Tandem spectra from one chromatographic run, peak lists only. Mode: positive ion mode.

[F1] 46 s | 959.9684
252.1626 (10); 328.8391 (8); 355.9234 (7); 373.9716 (8); 376.9275 (16)
401.9198 (21); 421.0880 (9); 449.7276 (5); 467.9333 (14); 484.9865 (4)
544.6036 (2); 550.0527 (7); 581.9596 (7); 693.9555 (12); 712.9234 (7)
713.9666 (9); 720.5977 (4); 776.8574 (11); 825.9496 (9); 887.7732 (6)
958.0086 (33); 959.9669 (100)

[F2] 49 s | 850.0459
236.9532 (3); 276.9713 (5); 299.9291 (4); 319.9303 (4); 320.9260 (4)
391.9330 (4); 416.9318 (4); 451.9605 (5); 549.0907 (3); 563.9750 (5)
583.9747 (7); 655.9666 (5); 675.9933 (9); 676.9830 (7); 695.9843 (3)
807.9966 (100); 808.9974 (23); 810.0345 (4); 850.0481 (51)

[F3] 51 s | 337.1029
113.9647 (53); 135.9853 (19); 169.0007 (42); 187.0091 (52); 211.0980 (27)
245.0820 (46); 266.9109 (100); 289.0958 (53); 297.2065 (54); 315.1370 (49)
315.1945 (48); 319.2820 (49); 320.6611 (13); 335.2171 (78)

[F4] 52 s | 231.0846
133.0704 (13); 207.9090 (11); 213.0174 (10); 231.0832 (100)

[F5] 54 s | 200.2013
114.0959 (11); 123.1173 (9); 133.9137 (3); 163.0774 (11); 188.9214 (6)
200.2029 (100)

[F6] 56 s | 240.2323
81.0661 (11); 86.0988 (9); 89.0638 (15); 97.0305 (20); 114.1349 (12)
123.1159 (11); 138.9857 (11); 158.1537 (12); 163.0737 (7); 163.1446 (17)
177.1165 (15); 179.1058 (6); 195.1132 (15); 205.1170 (11); 221.1474 (11)
222.1089 (9); 223.2045 (26); 234.0601 (8); 235.9533 (8); 240.2348 (100)

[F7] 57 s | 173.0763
114.0946 (19); 115.9213 (5); 132.0077 (16); 157.1181 (26); 173.0799 (100)

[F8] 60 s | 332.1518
149.0592 (100); 149.1311 (6); 150.0648 (29); 157.0849 (34); 163.8704 (9)
225.2088 (21); 258.1158 (41); 258.9326 (26); 259.0816 (22); 273.1722 (37)
276.2685 (20); 289.1625 (28); 296.1957 (37); 299.2666 (19)

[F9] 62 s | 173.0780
114.0877 (23); 114.1460 (6); 127.0424 (18); 137.1261 (15); 149.9438 (19)
150.0169 (11); 155.1091 (33); 173.0783 (100)

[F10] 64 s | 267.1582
139.0482 (18); 164.1209 (17); 189.1696 (21); 195.1447 (32); 215.0723 (11)
221.1450 (16); 223.8560 (16); 239.1477 (15); 248.2435 (5); 249.2301 (30)
267.1602 (100)

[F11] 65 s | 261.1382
105.0698 (100); 132.1013 (80); 143.1009 (63); 172.1108 (54); 175.9241 (19)
180.0644 (78); 222.0251 (46); 225.1488 (60); 227.1762 (95); 232.9290 (48)
241.9249 (52); 259.1740 (91)

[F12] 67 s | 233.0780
149.0589 (10); 173.0901 (10); 209.0397 (20); 214.0606 (7); 217.1066 (11)
233.0815 (100)

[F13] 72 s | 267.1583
95.0802 (6); 139.1129 (21); 171.1347 (14); 185.1869 (15); 199.1649 (17)
214.1741 (12); 232.1294 (4); 247.2424 (12); 251.2000 (19); 263.0718 (10)
267.1547 (100)

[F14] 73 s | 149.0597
146.7648 (5); 149.0619 (100)

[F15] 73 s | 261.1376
132.1082 (84); 194.9853 (51); 227.1698 (100); 243.1751 (86)

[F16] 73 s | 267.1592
151.1076 (60); 160.9861 (60); 165.1661 (50); 181.0917 (53); 183.0974 (14)
208.0622 (100); 244.9023 (45); 265.2578 (35)

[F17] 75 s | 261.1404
89.0572 (95); 119.0826 (96); 191.1456 (68); 203.0719 (70); 218.9493 (100)
221.0468 (71); 227.1696 (88); 236.8890 (95); 245.1447 (54)

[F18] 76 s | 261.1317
105.0658 (16); 161.1336 (11); 181.0186 (11); 193.0039 (18); 198.1219 (21)
200.2068 (16); 225.1157 (18); 235.0430 (15); 241.1391 (12); 243.0332 (6)
261.1317 (100)

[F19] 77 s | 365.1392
97.0663 (31); 117.0885 (29); 136.0693 (27); 197.1293 (18); 205.0938 (28)
228.1264 (8); 283.1325 (32); 291.2343 (18); 293.1646 (17); 315.1982 (23)
342.8563 (26); 344.2148 (13); 347.3191 (34); 363.1697 (35); 363.2649 (19)
365.1393 (100)

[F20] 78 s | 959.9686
211.1116 (13); 241.1030 (13); 290.9539 (10); 307.9955 (6); 424.4639 (18)
446.7597 (6); 472.0763 (5); 498.4813 (17); 579.9343 (14); 677.9665 (8)
775.0254 (11); 790.0078 (5); 807.2145 (17); 831.9279 (5); 841.3453 (12)
937.9818 (4); 957.9907 (62); 959.9667 (100)

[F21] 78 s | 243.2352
116.9623 (48); 147.0792 (47); 160.9593 (72); 191.9611 (10); 207.1388 (100)
209.1541 (64); 219.9423 (33); 227.1283 (48)

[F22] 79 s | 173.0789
131.9333 (19); 131.9985 (12); 162.0118 (14); 173.0797 (100)

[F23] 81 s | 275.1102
183.1847 (13); 185.1259 (13); 193.9738 (18); 214.8710 (14); 217.0963 (11)
229.0617 (15); 241.1424 (12); 252.0513 (12); 257.2257 (18); 259.2333 (14)
275.1101 (100)

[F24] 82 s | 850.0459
241.9495 (4); 245.9206 (5); 246.9243 (6); 319.9227 (6); 327.9818 (5)
340.9343 (4); 411.9277 (5); 436.9449 (5); 451.9427 (10); 452.9314 (5)
472.9877 (6); 482.9851 (4); 523.9535 (5); 543.9568 (12); 563.9780 (8)
583.9564 (4); 675.9821 (21); 677.9698 (4); 695.9744 (7); 807.9998 (100)
809.0124 (18); 850.0405 (36)

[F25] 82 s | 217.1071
113.9658 (25); 128.9884 (28); 181.1271 (12); 183.1035 (21); 202.1521 (31)
203.1654 (5); 217.1059 (100)

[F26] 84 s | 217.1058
148.9903 (21); 199.1445 (17); 217.1051 (100)

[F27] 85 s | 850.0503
228.9096 (4); 288.0046 (3); 291.9336 (3); 318.9474 (3); 319.9309 (6)
320.9222 (4); 357.9585 (4); 437.0811 (3); 471.9518 (5); 523.9659 (3)
543.9586 (13); 563.9497 (5); 584.9802 (5); 655.9938 (7); 675.9820 (17)
695.9844 (3); 807.9979 (100); 809.0009 (28); 850.0452 (51)

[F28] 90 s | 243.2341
104.1321 (18); 127.0696 (98); 141.9538 (29); 142.9512 (76); 149.1163 (97)
183.0993 (100); 187.8395 (29); 207.1253 (65); 214.9259 (95)

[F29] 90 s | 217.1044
105.0363 (14); 155.0681 (10); 171.9904 (9); 183.0951 (14); 193.0022 (11)
199.1876 (11); 201.1240 (8); 217.1035 (100)

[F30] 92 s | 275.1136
231.0863 (10); 256.1774 (4); 257.2157 (12); 273.0904 (11); 275.1108 (100)

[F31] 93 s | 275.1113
123.1211 (7); 141.0840 (10); 160.0346 (8); 197.1893 (2); 198.0968 (3)
228.0043 (13); 239.1980 (13); 256.9950 (4); 257.1391 (10); 257.2562 (11)
275.1116 (100)

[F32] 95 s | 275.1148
89.0597 (88); 105.0580 (63); 206.0087 (32); 231.0911 (62); 235.1314 (61)
239.1235 (57); 257.1025 (62); 259.1504 (43); 259.2264 (50); 273.1284 (100)
273.1748 (48)

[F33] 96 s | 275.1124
162.9800 (13); 179.1174 (8); 191.1468 (11); 197.2269 (11); 201.0359 (12)
223.1331 (8); 227.0754 (10); 275.1113 (100)

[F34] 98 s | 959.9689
222.9707 (8); 247.8867 (25); 250.9056 (17); 275.9349 (8); 335.9045 (26)
467.9389 (12); 478.2762 (8); 507.4457 (6); 566.7805 (9); 676.6236 (8)
683.2716 (12); 824.9406 (16); 825.9563 (11); 826.0436 (7); 929.6344 (16)
940.9971 (36); 956.5657 (23); 957.9944 (62); 959.9735 (100)

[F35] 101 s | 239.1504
85.8652 (5); 97.0684 (13); 105.0753 (21); 133.0864 (23); 134.0857 (20)
151.1014 (29); 163.0710 (25); 200.2024 (15); 213.0084 (17); 221.1131 (16)
239.1538 (100)

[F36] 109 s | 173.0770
90.9035 (12); 127.0594 (14); 137.0994 (13); 156.1385 (17); 173.0777 (100)

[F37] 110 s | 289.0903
123.0480 (91); 131.0915 (69); 139.0341 (57); 145.1036 (100); 175.0306 (62)
179.0685 (54); 227.0913 (82); 242.9635 (69); 265.0302 (83); 271.2311 (88)
287.1654 (51)

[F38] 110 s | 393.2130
149.0234 (16); 209.0738 (14); 211.0924 (18); 247.1592 (16); 262.1347 (13)
290.9692 (12); 334.2873 (11); 351.2561 (14); 359.1900 (19); 372.2159 (8)
383.3021 (5); 383.9383 (5); 393.2128 (100)

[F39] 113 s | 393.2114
149.0198 (100); 201.0816 (58); 233.0660 (22); 234.0870 (35); 235.1084 (8)
275.1034 (25); 287.1343 (34); 303.1821 (30); 320.0059 (26); 329.1742 (17)
330.1814 (15); 331.2363 (23); 343.2101 (38); 347.1740 (44); 365.1865 (31)
391.1785 (28); 391.2092 (39); 391.2906 (25)

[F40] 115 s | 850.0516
246.9331 (4); 299.9252 (3); 359.9448 (7); 451.9463 (5); 548.9332 (4)
563.9596 (9); 675.9777 (10); 807.9948 (100); 809.0113 (15); 809.9860 (4)
850.0508 (31)

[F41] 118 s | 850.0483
167.9340 (3); 191.1335 (3); 245.9328 (4); 299.9337 (4); 319.9329 (6)
339.9492 (3); 359.9539 (4); 391.9321 (3); 451.9509 (4); 458.1468 (3)
523.9639 (5); 543.9584 (6); 563.9746 (6); 636.0171 (4); 675.9854 (19)
695.9762 (7); 808.0059 (100); 808.1124 (3); 809.0137 (16); 809.9809 (3)
810.0099 (4); 850.0521 (34)

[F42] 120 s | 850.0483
299.9271 (4); 341.9030 (4); 360.9307 (3); 451.9535 (3); 523.9493 (3)
543.9541 (4); 563.9639 (3); 583.9765 (3); 655.9777 (5); 675.9849 (13)
677.9952 (3); 695.9756 (4); 807.9974 (100); 809.0020 (16); 810.0208 (4)
850.0549 (41)

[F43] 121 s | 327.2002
89.0596 (49); 98.9834 (33); 127.0728 (24); 133.0875 (100); 182.0827 (31)
221.1430 (33); 236.0564 (30); 237.2203 (34); 245.0812 (23); 265.1393 (41)
267.1685 (28); 280.1626 (41); 281.1445 (26); 283.1872 (44); 286.2748 (31)
291.0026 (33); 293.0933 (47); 293.2065 (20); 311.1389 (41); 311.1721 (39)
312.1417 (22); 325.1410 (27)

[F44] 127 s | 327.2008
100.0753 (17); 103.0446 (14); 111.1117 (16); 133.0854 (59); 147.0597 (8)
178.1168 (8); 191.0911 (14); 223.1282 (8); 257.1599 (9); 267.2583 (6)
280.1690 (19); 285.2801 (18); 297.1590 (10); 300.1299 (7); 303.1795 (9)
303.2933 (8); 309.2327 (8); 311.1290 (23); 311.1741 (11); 325.0705 (13)
325.2684 (16); 327.1963 (100)

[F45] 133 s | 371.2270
86.0947 (55); 89.0583 (67); 129.0522 (42); 133.0832 (91); 151.0965 (39)
175.1072 (41); 183.0933 (21); 221.1332 (100); 241.1427 (46); 249.1200 (29)
255.0952 (60); 265.2126 (44); 317.1692 (29); 327.2160 (46); 328.1985 (22)
335.0843 (39); 346.8098 (14); 353.2304 (33); 355.1762 (55); 368.6770 (32)
369.1244 (40)

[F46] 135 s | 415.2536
95.0579 (26); 129.1031 (15); 133.0871 (67); 151.0912 (14); 177.1121 (71)
178.1227 (17); 179.1113 (14); 221.1371 (12); 243.1243 (15); 265.1617 (16)
278.1385 (11); 281.1190 (12); 283.1735 (22); 285.1718 (18); 327.1996 (32)
331.2101 (13); 355.1776 (16); 372.2254 (16); 383.0141 (25); 391.1574 (14)
413.1748 (21); 415.2510 (100)

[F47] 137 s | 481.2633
115.0415 (7); 152.1170 (3); 167.0716 (4); 185.0818 (16); 194.0634 (3)
197.0794 (7); 209.0799 (8); 227.0866 (8); 234.0927 (3); 242.2205 (4)
247.1075 (4); 250.1244 (4); 251.0956 (6); 263.0909 (6); 281.1002 (9)
282.1025 (6); 299.1119 (10); 311.1153 (12); 321.1506 (4); 328.1587 (3)
461.2771 (3); 481.2671 (100)

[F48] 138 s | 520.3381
175.0426 (15); 177.1134 (25); 186.9133 (11); 219.0757 (12); 223.1469 (12)
238.1072 (15); 249.1190 (12); 265.0971 (12); 265.1490 (18); 337.1117 (25)
344.0506 (11); 407.1450 (15); 438.2334 (13); 453.1879 (17); 464.2705 (22)
480.4825 (12); 503.3086 (67); 504.3177 (34); 505.2953 (11); 517.2376 (18)
518.3197 (11); 520.3334 (100)

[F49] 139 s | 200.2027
135.1176 (17); 181.1275 (9); 181.1615 (20); 182.1581 (14); 200.2032 (100)

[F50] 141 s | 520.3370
133.0860 (34); 177.1155 (36); 183.9203 (24); 277.0959 (14); 302.8505 (15)
327.2016 (16); 337.1023 (26); 375.8222 (15); 376.7227 (46); 382.0916 (15)
385.1425 (17); 397.2401 (16); 413.9316 (20); 459.2842 (19); 498.5104 (25)
502.2177 (16); 503.2587 (14); 503.3094 (85); 504.3040 (28); 504.3385 (13)
507.5055 (20); 520.3300 (100)

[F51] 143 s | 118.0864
117.0828 (16); 118.0865 (100); 118.1217 (26)

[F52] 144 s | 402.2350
103.0406 (35); 103.0761 (8); 131.0660 (9); 133.0796 (5); 178.1070 (5)
179.0029 (3); 191.0916 (14); 201.1144 (7); 207.1374 (6); 212.1214 (7)
221.1342 (5); 227.0770 (6); 245.1457 (4); 295.1692 (8); 297.1604 (6)
343.1064 (5); 357.2030 (4); 367.2021 (10); 368.2015 (5); 385.2057 (100)
386.2113 (10); 402.2319 (34)

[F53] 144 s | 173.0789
150.0127 (17); 173.0785 (100)

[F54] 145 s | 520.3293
159.0811 (10); 175.1052 (8); 177.1126 (11); 195.1250 (8); 225.1145 (9)
231.9141 (8); 233.0811 (8); 255.1479 (9); 261.1050 (11); 265.1655 (11)
275.0387 (8); 288.1537 (8); 301.9177 (8); 303.0866 (18); 342.1563 (8)
484.1135 (9); 498.4837 (8); 502.2787 (8); 503.3146 (100); 504.3061 (23)
505.2946 (8); 508.0022 (10)

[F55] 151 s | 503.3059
89.0620 (31); 117.0919 (6); 133.0859 (45); 134.0949 (7); 177.1118 (26)
178.1102 (7); 181.0876 (5); 221.1437 (7); 233.0753 (7); 242.0985 (7)
265.1638 (12); 277.1261 (6); 283.1860 (6); 309.1902 (6); 321.0527 (6)
337.1069 (8); 416.2553 (6); 429.1159 (6); 441.0835 (7); 459.2886 (6)
465.7460 (5); 503.3109 (100)

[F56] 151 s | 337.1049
143.1204 (7); 179.0459 (10); 197.1203 (8); 215.1335 (11); 309.2282 (9)
321.2096 (5); 335.1646 (7); 335.2090 (5); 335.2351 (3); 337.1048 (100)

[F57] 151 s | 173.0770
109.0990 (11); 149.9404 (22); 153.9577 (7); 173.0770 (100)

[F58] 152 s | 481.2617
107.0531 (1); 141.0548 (1); 149.0977 (1); 167.1071 (2); 192.1185 (1)
206.0675 (1); 207.1109 (1); 209.1147 (1); 218.1368 (1); 273.1156 (1)
285.0389 (1); 296.1143 (1); 297.2468 (1); 315.1250 (1); 316.1431 (1)
330.1699 (1); 367.1085 (1); 442.2034 (1); 445.3049 (1); 461.3044 (1)
479.2434 (1); 481.2673 (100)

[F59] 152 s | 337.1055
83.0214 (7); 95.0494 (7); 180.0809 (6); 261.0936 (4); 265.1339 (2)
277.1350 (5); 331.1186 (9); 333.2241 (6); 335.2202 (10); 337.1039 (100)

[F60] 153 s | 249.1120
97.0302 (10); 97.9877 (7); 98.9837 (12); 99.0427 (11); 111.0826 (11)
115.0416 (17); 116.0398 (11); 159.0854 (11); 161.0906 (8); 170.0729 (10)
186.0631 (17); 187.0737 (8); 201.0112 (16); 205.1864 (11); 206.1103 (15)
213.1093 (25); 221.0587 (15); 231.1237 (11); 232.1099 (10); 247.1707 (11)
249.1142 (100)

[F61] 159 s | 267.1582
145.0977 (4); 161.0965 (6); 165.0246 (3); 171.0849 (3); 172.0529 (3)
187.0738 (7); 188.0795 (8); 189.0307 (4); 191.1097 (5); 193.0834 (3)
199.0574 (4); 218.0987 (4); 219.1004 (3); 221.1155 (4); 249.1139 (100)
249.1507 (13); 250.1164 (13); 267.1601 (65)

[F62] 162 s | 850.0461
225.9297 (4); 227.9256 (12); 229.9240 (4); 247.9293 (7); 268.0022 (5)
276.9689 (4); 299.9543 (5); 320.9348 (4); 359.9592 (5); 431.9504 (5)
432.9308 (4); 487.1413 (4); 523.9656 (6); 543.9570 (5); 563.9803 (6)
583.9814 (6); 675.9880 (17); 696.0032 (4); 790.0021 (4); 808.0093 (100)
809.0131 (20); 850.0394 (35)

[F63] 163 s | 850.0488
236.9664 (8); 245.9382 (3); 266.9258 (4); 276.9843 (3); 320.9352 (5)
339.0242 (4); 339.9432 (4); 340.9318 (5); 459.1482 (3); 471.9663 (6)
505.1425 (4); 523.9601 (6); 543.9640 (10); 563.9861 (7); 583.9769 (3)
605.2245 (5); 636.0032 (4); 655.9706 (7); 675.9911 (10); 808.0071 (100)
809.0137 (13); 850.0544 (33)

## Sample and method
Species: Homo sapiens
Acquired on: maXis
Preparation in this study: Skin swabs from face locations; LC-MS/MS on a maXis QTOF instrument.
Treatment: Colgate facial cleanser
Material: facial skin swab
Time: day 14, 24 hours after use
Project: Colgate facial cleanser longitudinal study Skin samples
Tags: Facial cleanser, skin, temporal
